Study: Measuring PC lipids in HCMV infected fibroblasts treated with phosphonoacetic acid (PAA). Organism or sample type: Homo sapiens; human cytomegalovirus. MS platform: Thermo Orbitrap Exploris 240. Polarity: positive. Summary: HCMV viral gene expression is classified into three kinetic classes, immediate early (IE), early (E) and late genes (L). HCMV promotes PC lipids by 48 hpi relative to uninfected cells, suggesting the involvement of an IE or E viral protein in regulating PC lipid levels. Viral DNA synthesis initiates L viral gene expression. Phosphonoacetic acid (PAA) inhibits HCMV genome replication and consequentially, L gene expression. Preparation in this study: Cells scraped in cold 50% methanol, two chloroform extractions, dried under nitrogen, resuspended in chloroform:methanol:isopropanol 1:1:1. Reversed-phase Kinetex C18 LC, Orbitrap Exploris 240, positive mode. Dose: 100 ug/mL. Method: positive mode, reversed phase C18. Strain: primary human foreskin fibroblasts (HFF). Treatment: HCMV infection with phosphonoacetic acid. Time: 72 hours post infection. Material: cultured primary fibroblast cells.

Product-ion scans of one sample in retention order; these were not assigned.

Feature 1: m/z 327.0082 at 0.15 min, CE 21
intense (>20%):
203.0849
moderate (5-20%):
118.4368; 163.1304; 172.3277

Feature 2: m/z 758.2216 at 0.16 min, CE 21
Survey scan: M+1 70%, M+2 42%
intense (>20%):
299.0620; 758.2217
moderate (5-20%):
203.0859; 221.0844; 225.0430; 239.0951; 281.0514; 341.0191; 355.0711; 359.0274; 415.0364; 429.0883; 503.1073
faint (<5%):
149.0447; 167.0553; 182.2055; 295.1042; 344.9798

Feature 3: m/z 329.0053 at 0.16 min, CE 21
intense (>20%):
203.0855
moderate (5-20%):
51.6661; 56.8631; 61.3554; 69.9706; 73.6291; 80.4288; 96.6266; 153.1530; 215.2891

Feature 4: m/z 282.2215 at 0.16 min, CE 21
intense (>20%):
90.9766; 203.0856; 282.2220
moderate (5-20%):
74.9733; 182.0477; 250.1769

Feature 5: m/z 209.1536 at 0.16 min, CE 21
intense (>20%):
209.1538
moderate (5-20%):
55.9767; 77.9385; 82.9943; 88.8875; 119.9738; 188.0658

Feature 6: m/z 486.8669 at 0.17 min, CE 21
intense (>20%):
66.9091; 73.0158; 79.0996; 109.0890; 134.0314; 150.9444; 297.2370; 325.1549; 431.9991; 478.4860

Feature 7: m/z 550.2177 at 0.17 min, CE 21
intense (>20%):
59.1414; 64.7551; 82.6306; 85.4174; 94.1828; 114.4525; 117.4249; 149.0256; 219.5225; 222.6429; 242.0739; 372.2500

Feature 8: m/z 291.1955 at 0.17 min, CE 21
intense (>20%):
54.0111; 91.8867; 211.7731; 291.1955

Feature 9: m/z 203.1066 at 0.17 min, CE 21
intense (>20%):
203.1057
moderate (5-20%):
52.0603; 76.9139; 78.9129

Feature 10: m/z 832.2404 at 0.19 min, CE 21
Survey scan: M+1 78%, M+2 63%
intense (>20%):
355.0701; 832.2404
moderate (5-20%):
221.0847; 261.2467; 281.0493; 285.0108; 299.0613; 415.0356; 429.0894; 445.7922
faint (<5%):
149.0458; 176.9510

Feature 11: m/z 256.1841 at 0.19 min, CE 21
intense (>20%):
256.1841
moderate (5-20%):
194.0093; 203.0853
faint (<5%):
107.9733; 175.1571; 212.2550; 243.8906

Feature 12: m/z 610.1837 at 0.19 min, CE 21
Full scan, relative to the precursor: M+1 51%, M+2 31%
intense (>20%):
355.0701; 610.1841
moderate (5-20%):
85.0991; 192.0971; 221.0851; 239.0950; 281.0514; 285.0102; 299.0612; 324.3971; 553.4654

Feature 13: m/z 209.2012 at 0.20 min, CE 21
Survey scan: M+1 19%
intense (>20%):
209.2012
faint (<5%):
48.9425; 81.9651; 148.1066; 149.0230

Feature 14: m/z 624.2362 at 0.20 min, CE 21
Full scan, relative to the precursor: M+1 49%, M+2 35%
intense (>20%):
86.9795; 207.1658; 221.0843; 239.0953; 295.1036; 445.0884; 462.1842; 624.2375
moderate (5-20%):
166.1057; 203.9996; 225.0436; 369.9878; 480.1804

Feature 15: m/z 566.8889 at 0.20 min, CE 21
intense (>20%):
68.0807; 98.0045; 247.9167; 318.8875; 401.0172

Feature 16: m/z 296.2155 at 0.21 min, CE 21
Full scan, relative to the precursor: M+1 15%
intense (>20%):
125.1074; 207.1854; 296.2157
moderate (5-20%):
90.9766; 102.9513

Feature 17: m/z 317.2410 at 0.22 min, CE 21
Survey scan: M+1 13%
intense (>20%):
102.1277; 142.9604; 314.9780

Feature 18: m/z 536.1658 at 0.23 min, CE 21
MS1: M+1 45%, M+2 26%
intense (>20%):
203.0853; 281.0517; 299.0616; 536.1655
moderate (5-20%):
57.9737; 67.9198; 75.9687; 93.1061; 331.1265; 341.7654; 368.1017; 423.6847

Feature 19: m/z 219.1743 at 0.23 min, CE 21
intense (>20%):
219.1743
moderate (5-20%):
100.8853; 148.9449; 177.8270

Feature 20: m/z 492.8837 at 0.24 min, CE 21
intense (>20%):
102.1277
moderate (5-20%):
158.9641; 247.9843; 268.7209; 356.9088; 492.8833

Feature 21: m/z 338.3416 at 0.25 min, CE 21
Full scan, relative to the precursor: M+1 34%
intense (>20%):
338.3412
moderate (5-20%):
58.0205; 63.0817; 88.0083; 89.0283; 129.0043; 156.0162; 290.0323

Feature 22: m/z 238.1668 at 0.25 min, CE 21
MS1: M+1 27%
intense (>20%):
132.0890; 238.1670
moderate (5-20%):
58.9582; 63.9383; 67.0446; 77.0908; 83.9474; 109.0411; 131.0856; 136.9665; 167.9842; 193.1744; 216.1690; 220.8430

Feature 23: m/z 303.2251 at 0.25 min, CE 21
intense (>20%):
70.3281; 79.3117; 102.1278; 122.7828; 123.6539; 197.9674; 213.1421; 235.3789; 252.5880; 272.3581

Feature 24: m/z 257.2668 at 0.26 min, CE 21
intense (>20%):
257.2671
moderate (5-20%):
127.0172

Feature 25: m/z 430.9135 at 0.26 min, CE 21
intense (>20%):
158.9642; 203.0865
moderate (5-20%):
86.9775; 88.0045; 208.9541; 221.1897; 222.0113; 271.0577; 375.8985; 399.8347

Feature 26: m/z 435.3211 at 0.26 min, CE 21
intense (>20%):
57.2679; 61.2567; 63.1803; 72.1008; 97.0254; 111.5691; 125.7974; 133.6555; 186.0623; 204.3533

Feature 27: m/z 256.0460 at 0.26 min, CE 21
intense (>20%):
194.0095; 256.0458
moderate (5-20%):
91.0842

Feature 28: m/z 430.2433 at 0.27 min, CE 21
intense (>20%):
103.0501; 103.0551; 140.1772; 158.9644; 160.9509; 191.1324; 200.2558; 430.2440

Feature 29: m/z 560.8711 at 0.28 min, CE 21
intense (>20%):
97.0008; 125.9407; 131.1543; 158.9638; 180.1866; 233.2747; 326.2674; 334.9355; 337.4053; 348.2979; 383.1735; 418.1631; 424.8973; 445.3905; 511.4949

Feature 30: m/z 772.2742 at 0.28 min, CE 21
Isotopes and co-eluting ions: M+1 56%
intense (>20%):
106.8927; 136.9396; 215.9524; 259.0807; 265.9987; 358.2868; 565.5250; 654.3860; 772.2787

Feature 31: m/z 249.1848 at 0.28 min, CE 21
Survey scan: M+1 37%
intense (>20%):
56.9352; 69.0071; 130.0917; 249.1845
moderate (5-20%):
57.0516; 104.9313; 157.1813

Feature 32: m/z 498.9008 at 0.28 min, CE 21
intense (>20%):
75.0743; 83.9399; 164.1342; 195.0599; 404.8582

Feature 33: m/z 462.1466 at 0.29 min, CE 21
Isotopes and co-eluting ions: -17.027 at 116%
intense (>20%):
203.0852
moderate (5-20%):
60.0808; 116.9879; 228.7566; 361.7979

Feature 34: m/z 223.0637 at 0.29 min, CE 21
intense (>20%):
149.0232; 203.0854; 223.0636
moderate (5-20%):
61.0501

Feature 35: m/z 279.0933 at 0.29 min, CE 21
intense (>20%):
149.0234; 167.0340; 279.0927
moderate (5-20%):
57.0700; 75.9905; 82.0456; 183.0490; 195.9403; 207.9564; 248.2874

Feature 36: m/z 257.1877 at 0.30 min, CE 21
intense (>20%):
257.1874
moderate (5-20%):
52.9520; 102.8787; 135.9054; 179.2091; 253.2815

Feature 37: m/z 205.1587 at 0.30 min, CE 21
intense (>20%):
149.0236; 205.1588
moderate (5-20%):
84.9597

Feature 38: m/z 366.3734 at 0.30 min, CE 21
intense (>20%):
105.9416; 203.0856; 366.3723
moderate (5-20%):
156.1393

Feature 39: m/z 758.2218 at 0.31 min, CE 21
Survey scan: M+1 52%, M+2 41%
intense (>20%):
299.0613; 758.2213
moderate (5-20%):
149.0449; 167.0553; 221.0843; 225.0428; 239.0944; 281.0516; 344.9771; 355.0705; 359.0283; 415.0363; 429.0892; 503.1082
faint (<5%):
125.9976; 341.0167; 391.6512; 609.9731

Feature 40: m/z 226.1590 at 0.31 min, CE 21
intense (>20%):
90.9767; 203.0854; 226.1595
moderate (5-20%):
78.9334; 116.1485; 152.1661; 154.1587; 158.9646

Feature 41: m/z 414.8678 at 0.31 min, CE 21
intense (>20%):
119.0858; 153.8541; 202.0779; 302.1455
moderate (5-20%):
142.9632; 189.2164; 201.0798; 203.0831; 211.0768; 346.8456

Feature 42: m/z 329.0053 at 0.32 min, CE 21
intense (>20%):
202.0781
moderate (5-20%):
54.9126; 87.0771; 96.1275; 102.8863; 224.9201; 301.0154

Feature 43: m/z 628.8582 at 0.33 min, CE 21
intense (>20%):
99.0841; 113.0271; 132.0660; 158.9643; 196.2227; 202.0778

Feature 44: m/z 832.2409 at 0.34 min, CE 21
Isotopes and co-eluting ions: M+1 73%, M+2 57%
intense (>20%):
202.0775; 355.0704; 832.2396
moderate (5-20%):
221.0839; 239.0948; 281.0510; 296.3634; 299.0614; 322.7816; 429.0890
faint (<5%):
285.7444; 346.4157; 434.3586

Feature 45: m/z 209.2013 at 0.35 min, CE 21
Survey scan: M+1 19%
intense (>20%):
209.2012
moderate (5-20%):
202.0777
faint (<5%):
149.0231; 188.2294

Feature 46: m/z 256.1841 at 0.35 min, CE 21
intense (>20%):
256.1841
moderate (5-20%):
194.0093

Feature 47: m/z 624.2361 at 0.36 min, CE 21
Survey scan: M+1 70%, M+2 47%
intense (>20%):
220.9003; 221.0847; 225.0431; 239.0949; 273.9462; 295.1032; 369.1216; 380.3752; 415.1705; 422.7431; 441.9077; 590.8633; 624.2354

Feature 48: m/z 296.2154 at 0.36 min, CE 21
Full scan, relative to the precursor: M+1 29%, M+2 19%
intense (>20%):
90.9767; 125.1076; 207.1855; 296.2152
moderate (5-20%):
83.9423; 202.0900; 208.9506; 258.9826

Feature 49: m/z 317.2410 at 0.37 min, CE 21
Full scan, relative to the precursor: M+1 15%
intense (>20%):
102.1277; 120.0225; 203.0853; 219.2782; 285.1957
moderate (5-20%):
87.9808; 94.1064; 102.0474; 118.8731; 122.9365; 177.2236; 177.9426; 182.9033; 196.2114

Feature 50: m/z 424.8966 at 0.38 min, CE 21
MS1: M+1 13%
intense (>20%):
158.9643; 203.0855; 424.8979
moderate (5-20%):
72.9100; 117.9923; 178.8179; 288.9232; 362.1421

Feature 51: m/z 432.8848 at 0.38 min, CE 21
intense (>20%):
98.9842; 129.0542; 162.9754; 203.0855
moderate (5-20%):
58.0465; 71.0732; 86.0128; 146.9141; 331.1516

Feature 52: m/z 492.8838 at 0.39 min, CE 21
intense (>20%):
102.1276; 158.9636
moderate (5-20%):
76.0978; 115.9023; 191.9932; 196.0527; 230.9093; 492.8846

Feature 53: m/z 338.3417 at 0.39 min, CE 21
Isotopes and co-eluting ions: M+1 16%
intense (>20%):
338.3419
moderate (5-20%):
131.8751; 149.0705; 211.9379; 235.8171; 297.9587

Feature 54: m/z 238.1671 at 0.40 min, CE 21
intense (>20%):
131.0856; 132.0890; 238.1670
moderate (5-20%):
50.0180; 88.8859; 146.1010

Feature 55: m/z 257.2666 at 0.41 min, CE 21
intense (>20%):
257.2666
moderate (5-20%):
84.0545

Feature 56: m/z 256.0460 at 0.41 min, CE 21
intense (>20%):
194.0092; 256.0456
moderate (5-20%):
52.9937; 117.1409; 218.2544

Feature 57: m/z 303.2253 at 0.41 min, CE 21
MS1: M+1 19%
intense (>20%):
58.0959; 61.4748; 70.7689; 76.4557; 90.4430; 96.3191; 102.1279; 105.1350; 173.5569

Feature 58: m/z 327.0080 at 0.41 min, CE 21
intense (>20%):
98.9841; 202.0655; 203.0854
moderate (5-20%):
60.0356; 85.9711; 168.1616

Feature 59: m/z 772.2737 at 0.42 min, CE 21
intense (>20%):
159.8022; 168.9173; 497.0162; 587.0117; 625.0287; 772.2686

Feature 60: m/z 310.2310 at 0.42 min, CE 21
intense (>20%):
203.0851; 207.1858; 310.2317
moderate (5-20%):
60.9483; 125.1072; 177.7963

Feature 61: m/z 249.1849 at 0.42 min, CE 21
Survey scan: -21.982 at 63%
intense (>20%):
203.0850; 249.1846
moderate (5-20%):
76.0145; 81.8807; 161.0966

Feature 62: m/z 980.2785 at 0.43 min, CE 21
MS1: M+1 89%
intense (>20%):
154.0043; 324.7672; 511.8836; 947.1463

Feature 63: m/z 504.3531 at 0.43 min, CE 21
intense (>20%):
93.0114; 96.1275; 102.1278; 115.9513; 116.8422; 183.2012; 218.1356; 242.0165; 257.7120; 344.4018

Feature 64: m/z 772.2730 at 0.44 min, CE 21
intense (>20%):
203.0851
moderate (5-20%):
124.0146; 129.1308; 143.8147; 251.9548; 410.1982; 625.0447

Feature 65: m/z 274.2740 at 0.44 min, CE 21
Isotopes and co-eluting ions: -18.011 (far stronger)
intense (>20%):
274.2741
moderate (5-20%):
56.3297; 81.3270; 96.2118; 125.4827

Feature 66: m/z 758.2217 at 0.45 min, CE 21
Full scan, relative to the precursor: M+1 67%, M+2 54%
intense (>20%):
299.0615; 758.2216
moderate (5-20%):
149.0449; 203.0850; 221.0841; 225.0426; 239.0950; 281.0514; 355.0700; 359.0285; 415.0365; 429.0884; 503.1070
faint (<5%):
167.0555; 227.1579; 341.0181

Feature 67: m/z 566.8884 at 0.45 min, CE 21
intense (>20%):
121.0887; 203.0854
moderate (5-20%):
115.0109; 161.9004; 162.8276; 227.9348; 310.9867; 405.0258

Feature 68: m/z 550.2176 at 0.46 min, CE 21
intense (>20%):
148.8291; 250.0990; 258.7329; 383.6819; 443.0140

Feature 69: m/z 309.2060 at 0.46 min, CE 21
intense (>20%):
71.0322; 160.9987; 195.8353; 216.2173; 309.2059

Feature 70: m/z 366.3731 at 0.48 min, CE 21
intense (>20%):
203.0850; 366.3734
moderate (5-20%):
71.8884; 72.0367; 106.1026; 215.0671; 339.3960

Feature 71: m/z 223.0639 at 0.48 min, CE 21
intense (>20%):
149.0229; 223.0635
moderate (5-20%):
54.0818; 102.0843; 107.0503; 144.0397; 195.0546; 197.9758

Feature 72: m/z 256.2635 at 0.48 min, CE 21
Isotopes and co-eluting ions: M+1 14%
intense (>20%):
256.2635
moderate (5-20%):
194.0093; 203.0854
faint (<5%):
125.1074

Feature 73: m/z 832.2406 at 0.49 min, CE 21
intense (>20%):
355.0702; 832.2391
moderate (5-20%):
149.0449; 176.1946; 182.9967; 215.9876; 221.0845; 239.0946; 273.9518; 281.0517; 285.0090; 299.0618; 315.6787; 359.0291; 662.4340; 772.8297

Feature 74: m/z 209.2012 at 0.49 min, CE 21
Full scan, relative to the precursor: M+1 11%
intense (>20%):
209.2012
faint (<5%):
54.9082; 57.9670; 97.8993; 120.9178
